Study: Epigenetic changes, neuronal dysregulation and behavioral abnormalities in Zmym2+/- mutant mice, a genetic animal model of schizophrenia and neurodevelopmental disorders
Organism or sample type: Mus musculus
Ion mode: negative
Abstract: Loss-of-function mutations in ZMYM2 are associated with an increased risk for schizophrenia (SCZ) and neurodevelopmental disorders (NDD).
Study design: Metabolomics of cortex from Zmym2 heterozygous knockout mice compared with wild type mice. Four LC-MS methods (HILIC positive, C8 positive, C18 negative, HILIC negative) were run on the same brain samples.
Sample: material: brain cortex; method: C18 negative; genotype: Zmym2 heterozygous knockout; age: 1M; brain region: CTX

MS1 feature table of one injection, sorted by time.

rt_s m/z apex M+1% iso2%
296 140.986 7.3e5 - -
297 88.988 9.3e5 - -
297 98.956 8.2e5 - -
297 122.976 7.3e5 - -
297 103.920 5.3e5 - -
298 129.976 4.2e5 - -
298 103.920 5.4e5 - -
299 146.962 3.1e5 - -
301 134.895 3.1e5 - -
301 122.976 7.4e5 - -
301 140.986 6.9e5 - -
301 103.920 5.7e5 - -
301 88.988 8.8e5 - -
301 117.019 3.6e5 - -
302 98.956 7.9e5 - -
303 88.988 9.2e5 - -
303 129.976 4.5e5 - -
304 140.986 7.5e5 3 -
304 122.976 7.3e5 - -
304 87.925 6.3e5 - -
305 88.988 9.1e5 - -
306 122.976 7.6e5 - -
308 103.920 5.5e5 - -
309 98.956 7.2e5 - -
309 112.986 1.1e6 - -
309 122.976 7.3e5 - -
309 88.988 9.4e5 - -
309 103.920 5.4e5 - -
310 146.962 3.5e5 - -
310 129.976 4.8e5 - -
312 146.962 3.3e5 - -
313 88.988 1.0e6 - -
313 122.976 8.7e5 - -
313 140.986 7.6e5 3 -
313 87.925 6.7e5 - -
313 103.920 5.6e5 - -
313 157.970 3.6e5 - -
313 146.962 3.5e5 - -
314 98.956 8.0e5 - -
316 146.962 3.6e5 - -
